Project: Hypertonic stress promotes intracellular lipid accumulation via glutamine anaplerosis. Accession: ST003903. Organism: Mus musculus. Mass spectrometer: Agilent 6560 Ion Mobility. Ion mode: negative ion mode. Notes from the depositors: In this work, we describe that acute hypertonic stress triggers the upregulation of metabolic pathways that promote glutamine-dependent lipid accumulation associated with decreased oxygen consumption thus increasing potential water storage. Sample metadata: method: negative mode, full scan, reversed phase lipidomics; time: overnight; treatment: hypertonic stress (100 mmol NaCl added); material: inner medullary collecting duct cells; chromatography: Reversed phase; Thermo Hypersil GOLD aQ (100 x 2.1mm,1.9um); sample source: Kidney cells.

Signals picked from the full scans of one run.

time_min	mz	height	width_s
16.68	1016.8043	9.8e3	10
16.70	242.9914	1.5e4	27
16.70	573.0282	1.4e4	445
16.70	260.9963	8.8e3	16
16.70	234.9998	8.8e3	42
16.71	1008.7994	2.4e4	10
16.71	569.0267	1.6e4	446
16.71	254.9881	1.4e4	26
16.71	1044.9352	1.4e4	154
16.71	841.0508	1.2e4	450
16.71	255.0031	1.1e4	8
16.71	305.0206	1.1e4	28
16.71	1021.0663	9.8e3	419
16.71	1111.0750	8.4e3	13
16.71	1153.0750	7.8e3	5
16.71	1179.0735	7.7e3	14
16.73	645.0296	1.4e4	158
16.75	280.9941	1.9e4	113
16.75	463.0174	1.4e4	99
16.75	619.6393	1.4e4	28
16.75	689.0392	1.4e4	448
16.75	295.0167	9.8e3	7
16.75	1039.0688	9.8e3	429
16.75	1121.0708	8.8e3	51
16.75	229.1442	8.6e3	14
16.75	285.2067	8.1e3	24
16.76	433.0145	2.0e4	446
16.76	297.0020	1.4e4	100
16.76	1215.0838	7.6e3	11
16.76	1137.0715	7.6e3	9
16.78	647.0343	1.4e4	450
16.78	429.0165	1.4e4	224
16.78	859.0530	1.3e4	425
16.78	311.0044	1.1e4	107
16.78	243.0044	1.0e4	26
16.78	929.8888	1.0e4	17
16.78	232.9849	9.8e3	19
16.78	1181.0763	9.1e3	15
16.78	1247.0856	8.0e3	8
16.78	597.5288	7.9e3	8
16.80	242.9879	1.5e4	26
16.80	180.9905	1.5e4	148
16.80	805.0479	1.3e4	451
16.80	335.0062	1.3e4	117
16.80	953.0609	1.1e4	449
16.80	815.8209	1.0e4	7
16.81	1369.9165	1.0e4	14
16.81	1343.9016	9.9e3	9
16.81	898.6905	8.4e3	17
16.81	207.0040	7.7e3	10
16.83	286.9989	1.9e4	87
16.83	1344.9103	1.4e4	37
16.83	861.0532	1.3e4	373
16.83	1193.0753	7.8e3	8
16.85	244.9860	1.9e4	75
16.85	276.9963	1.6e4	120
16.85	218.9879	1.2e4	23
16.85	1007.0655	1.1e4	423
16.85	1395.9296	9.5e3	21
16.85	201.1128	8.5e3	10
16.85	1169.0782	8.4e3	35
16.85	1155.0767	8.0e3	25
16.85	1167.0749	7.5e3	10
16.86	581.0199	1.5e4	149
16.86	677.0361	1.4e4	448
16.86	214.9958	9.3e3	28
16.86	790.5508	8.1e3	18
16.88	264.9961	1.4e4	18
16.88	877.0550	1.3e4	447
16.88	845.8287	1.0e4	8
16.88	252.9909	1.0e4	96
16.90	659.0350	1.6e4	448
16.90	375.0059	1.4e4	336
16.90	507.0222	1.3e4	437
16.90	267.0057	1.1e4	35
16.90	1187.0807	8.5e3	36
16.90	1163.0743	8.1e3	69
16.91	683.0377	1.4e4	447
16.91	653.0363	1.3e4	447
16.91	813.0501	1.3e4	454
16.91	241.0048	1.2e4	9
16.91	266.9878	1.1e4	35
16.91	212.9976	1.0e4	53
16.91	1153.0735	8.0e3	7
16.93	230.9880	2.0e4	107
16.93	299.0004	1.6e4	150
16.93	499.0201	1.6e4	450
16.93	625.0337	1.4e4	411
16.93	294.9940	1.4e4	39
16.93	997.7943	1.1e4	5
16.93	186.9993	1.1e4	63
16.93	185.0816	8.7e3	22
16.93	271.0172	8.2e3	7
16.93	1199.0832	7.7e3	9
16.95	231.0037	1.3e4	70
16.95	633.6533	1.3e4	31
16.95	216.9918	1.2e4	148
16.95	272.9965	1.1e4	8
16.95	270.9983	1.0e4	12
16.95	185.0277	9.4e3	26
16.95	1145.0752	8.9e3	372
16.95	1165.0734	8.0e3	24
16.96	711.0395	1.4e4	448
16.96	695.0360	1.4e4	398
16.96	715.0417	1.4e4	134
16.96	843.0516	1.3e4	454
16.96	829.0511	1.3e4	452
16.96	425.0132	1.2e4	93
16.96	369.0337	1.1e4	46
16.96	220.9853	9.3e3	24
16.98	481.0089	1.5e4	120
16.98	491.0194	1.5e4	446
16.98	949.0609	1.2e4	439
16.98	995.0638	1.1e4	398
16.98	1201.0827	8.1e3	16
16.98	1137.0737	8.0e3	10
17.00	1447.9628	2.1e4	20
17.00	303.0010	1.1e4	14
17.00	977.0631	1.0e4	438
17.00	229.0078	8.2e3	30
17.00	1177.0759	8.0e3	55
17.01	475.0194	1.4e4	371
17.01	771.0461	1.4e4	451
17.01	917.8886	1.2e4	15
17.01	292.9950	1.1e4	16
17.01	845.6155	9.0e3	31
17.01	1195.0779	7.8e3	21
17.03	330.9959	1.9e4	155
17.03	274.9985	1.4e4	372
17.03	641.0344	1.4e4	448
17.03	303.0036	1.3e4	75
17.03	407.0111	1.3e4	151
17.03	694.9589	1.2e4	87
17.03	1001.0623	1.0e4	435
17.05	501.0222	1.6e4	440
17.05	679.0371	1.4e4	451
17.05	992.8049	1.1e4	7
17.05	155.0713	1.0e4	45
17.05	1171.0812	8.2e3	73
17.06	245.0019	1.6e4	65
17.06	369.0077	1.6e4	11
17.06	377.0102	1.4e4	70
17.06	273.0086	1.3e4	55
17.06	1103.0713	9.6e3	377
17.08	361.0089	1.4e4	140
17.08	325.0021	1.4e4	147
17.10	369.0039	1.7e4	69
17.10	942.7123	1.6e4	26
17.10	609.0313	1.5e4	447
17.10	305.0061	1.3e4	41
17.10	891.0557	1.2e4	452
17.10	927.0594	1.1e4	453
17.10	265.0089	1.0e4	41
17.10	1151.0753	8.3e3	18
17.11	457.0176	1.2e4	100
17.11	1017.0636	1.1e4	421
17.11	222.9996	9.2e3	54
17.11	1181.0818	8.2e3	11
17.13	337.0001	1.5e4	11
17.13	825.0499	1.3e4	450
17.13	1047.0656	9.5e3	386
17.13	1125.0753	8.2e3	45
17.15	968.8029	1.8e4	10
17.15	761.0445	1.3e4	451
17.15	260.9991	9.8e3	25
17.16	431.0024	1.5e4	76
17.16	731.0411	1.3e4	449
17.16	425.0133	1.3e4	345
17.16	919.0577	1.2e4	450
17.16	994.9365	9.1e3	51
17.18	380.9989	1.7e4	120
17.18	545.0231	1.6e4	448
17.18	707.0402	1.4e4	449
17.18	489.0194	1.4e4	451
17.18	847.0518	1.3e4	382
17.18	1394.9146	1.1e4	19
17.18	1185.0817	8.1e3	44
17.18	329.1610	8.0e3	28
17.20	1010.8147	2.4e4	8
17.20	887.7213	1.7e4	26
17.20	797.0480	1.3e4	449
17.20	785.0476	1.3e4	439
17.20	799.0492	1.3e4	447
17.20	327.0031	1.3e4	191
17.20	1203.0826	8.3e3	72
17.20	1167.0770	7.8e3	25
17.21	1294.9170	1.3e4	104
17.21	266.9989	1.2e4	15
17.21	315.0063	1.2e4	75
17.21	1157.0799	8.6e3	358
17.21	1207.0827	7.9e3	17
17.23	251.0033	1.0e4	54
17.23	1400.9601	1.0e4	13
17.23	1205.0803	7.8e3	25
17.24	755.0439	1.4e4	454
17.24	871.0541	1.2e4	486
17.24	644.9616	1.0e4	18
17.24	232.9850	8.7e3	11
17.24	210.9999	8.4e3	29
17.24	790.5521	7.8e3	5
17.26	1345.9161	1.6e4	19
17.26	655.0359	1.4e4	452
17.26	839.0513	1.3e4	451
17.26	304.9969	1.3e4	9
17.26	863.0544	1.2e4	451
17.26	305.0209	1.2e4	9
17.26	241.0061	1.1e4	54
17.26	888.7237	9.7e3	20
17.28	873.8625	1.6e4	13
17.28	264.9911	1.4e4	41
17.28	961.0615	1.1e4	444
17.28	369.0347	1.1e4	7
17.28	1029.0651	1.0e4	424
17.28	1131.0737	9.8e3	395
17.28	1133.0736	9.0e3	376
17.28	261.0016	8.6e3	4
17.28	1193.0792	8.0e3	12
17.29	901.7091	1.5e4	29
17.29	665.0364	1.5e4	446
17.29	595.0268	1.5e4	452
17.29	457.0178	1.3e4	22
17.31	605.0308	1.5e4	447
17.31	303.0014	1.1e4	8
17.31	219.0037	1.0e4	40
17.31	212.9978	9.0e3	12
17.31	845.8561	8.5e3	12
17.33	509.0232	1.5e4	353
17.34	369.1928	8.0e3	11
17.36	661.6862	1.7e4	26
17.36	1025.8228	1.3e4	7
17.36	845.6127	7.7e3	7
17.38	297.2429	8.4e3	7
17.39	1449.9768	2.4e4	35
17.39	1475.9944	1.1e4	19
17.39	355.2847	8.3e3	6
17.41	273.1341	1.5e4	416
17.41	327.2538	9.2e3	5
17.43	285.2066	1.1e4	333
17.44	531.0167	1.4e4	12
17.44	215.0924	9.9e3	10
17.44	185.0814	8.7e3	24
17.46	675.6996	1.2e4	34
17.46	1385.9475	9.7e3	11
17.46	329.1607	8.0e3	14
17.49	594.4116	1.6e4	213
17.51	303.0071	1.1e4	15
17.51	1386.9526	8.9e3	9
17.51	261.0005	8.7e3	12
17.51	1161.0744	8.5e3	96
17.53	744.9551	1.4e4	107
17.53	739.0432	1.4e4	450
17.53	939.0600	1.1e4	445
17.53	273.0153	1.1e4	20
17.53	983.0631	1.0e4	436
17.53	1149.0764	8.5e3	354
17.54	848.6740	2.0e4	43
17.54	593.0310	1.5e4	449
17.54	335.0039	1.4e4	6
17.54	631.0213	1.2e4	16
17.54	899.0570	1.2e4	449
17.54	337.0089	1.2e4	6
17.54	1139.0765	8.6e3	323
17.54	373.1858	8.3e3	19
17.54	1205.0826	8.2e3	16
17.54	162.9828	8.0e3	9
17.56	495.0186	1.5e4	445
17.56	701.0387	1.4e4	448
17.56	719.0414	1.4e4	448
17.56	855.0521	1.2e4	452
17.56	1194.9238	1.1e4	25
17.56	1023.0671	1.0e4	395
17.56	251.0097	1.0e4	11
17.56	644.9616	9.9e3	12
17.56	1117.0729	9.3e3	390
17.56	1143.0779	8.9e3	375
17.56	1165.0774	8.6e3	35
17.56	185.0279	7.8e3	11
17.58	794.9519	1.5e4	106
17.58	789.0471	1.4e4	448
17.58	753.0452	1.3e4	449
17.58	474.2856	1.3e4	23
17.58	763.0451	1.3e4	442
17.58	1053.0693	9.5e3	383
17.58	214.9960	8.6e3	23
17.58	959.9362	7.6e3	8
17.59	1191.0808	8.4e3	95
17.61	305.0061	1.2e4	15
17.61	337.0065	1.2e4	15
17.61	913.0586	1.1e4	477
17.61	959.0614	1.1e4	440
17.61	250.9942	1.0e4	14
17.61	1061.0672	9.8e3	392
17.61	1147.0747	9.1e3	383
17.61	220.9847	8.9e3	18
17.61	680.9596	7.9e3	6
17.63	1094.9310	1.4e4	110
17.63	783.0467	1.4e4	444
17.63	881.0548	1.3e4	447
17.63	965.0619	1.1e4	444
17.63	951.0600	1.1e4	451
17.63	1049.0676	1.0e4	394
17.63	1107.0718	8.9e3	382
17.64	1421.9450	2.2e4	21
17.64	481.0095	1.5e4	33
17.64	699.4798	1.4e4	25
17.64	791.0464	1.4e4	453
17.64	883.0552	1.3e4	450
17.64	923.0586	1.1e4	444
17.64	909.0578	1.1e4	453
17.64	712.4871	1.1e4	11
17.64	1115.0736	1.0e4	376
17.64	1183.0811	9.0e3	27
17.64	1155.0800	8.2e3	94
17.64	1197.0825	7.7e3	8
17.66	1447.9611	1.5e4	20
17.66	563.0261	1.5e4	448
17.66	667.0369	1.3e4	437
17.66	901.0563	1.2e4	454
17.66	903.0566	1.2e4	447
17.66	969.0622	1.1e4	445
17.66	1099.0738	9.9e3	365
17.66	1109.0733	9.0e3	390
17.66	1135.0750	8.9e3	383
17.66	1159.0787	8.8e3	374
17.66	1151.0771	8.4e3	324
17.68	844.9472	1.8e4	107
17.68	817.0506	1.3e4	451
17.68	231.0039	1.3e4	210
17.68	255.0051	1.1e4	29
17.68	266.9982	1.1e4	18
17.68	1153.0778	7.5e3	29
17.69	853.0530	1.3e4	503
17.69	905.0573	1.2e4	232
17.69	917.0579	1.2e4	482
17.71	767.0466	1.4e4	445
17.71	303.0029	1.2e4	57
17.71	975.0625	1.1e4	440
17.71	1079.0698	9.8e3	396
17.71	1063.0685	9.2e3	391
17.73	894.9434	2.2e4	27
17.73	749.0446	1.2e4	449
17.73	875.0546	1.2e4	500
17.73	1121.0740	9.5e3	316
17.73	270.9984	9.4e3	13
17.73	1127.0764	9.0e3	382
17.73	1181.0789	8.5e3	35
17.73	1169.0814	8.2e3	88
17.73	1201.0848	8.1e3	33
17.74	286.9991	1.6e4	20
17.74	661.0357	1.5e4	450
17.74	485.0183	1.4e4	450
17.74	461.0190	1.4e4	448
17.74	815.0497	1.3e4	446
17.74	315.0060	1.3e4	51
17.74	272.9967	1.1e4	15
17.74	993.0643	1.1e4	396
17.74	369.0336	9.9e3	17
17.74	1177.0786	8.0e3	40
17.74	1167.0785	7.8e3	24
17.76	713.0290	1.3e4	26
17.76	745.0410	1.3e4	452
17.76	264.9961	1.3e4	12
17.76	887.0548	1.2e4	442
17.76	1187.0832	8.4e3	139
17.76	212.9981	8.3e3	18
17.78	380.9983	1.6e4	26
17.78	639.0355	1.4e4	450
17.78	681.0355	1.4e4	452
17.78	294.9931	1.2e4	7
17.78	1015.0637	1.1e4	443
17.78	1037.0675	1.0e4	390
17.78	186.9998	9.1e3	27
17.78	211.0002	8.5e3	5
17.79	271.0044	1.0e4	28
17.79	1089.0690	9.7e3	389
17.79	994.9371	9.6e3	21
17.79	243.0038	8.1e3	6
17.81	369.0033	1.6e4	43
17.81	889.0551	1.3e4	497
17.81	991.0641	1.1e4	435
17.83	885.9000	1.7e4	24
17.83	751.0440	1.3e4	451
17.83	273.0147	1.1e4	15
17.83	1125.0757	8.9e3	322
17.84	313.2380	1.0e4	73
17.84	353.0117	1.0e4	7
17.84	201.1130	8.7e3	16
17.84	915.9092	8.5e3	15
17.84	317.1597	7.6e3	23
17.86	327.2536	8.2e3	14
17.88	257.1387	8.5e3	37
17.93	1439.9965	1.2e4	13
17.93	1478.0123	1.1e4	25
17.93	816.5791	7.7e3	8
17.94	1413.9793	2.2e4	18
17.94	845.6123	8.0e3	8
17.96	215.1283	8.1e3	12
18.01	229.1441	1.2e4	364
18.01	215.0924	9.2e3	34
18.02	271.1908	1.2e4	368
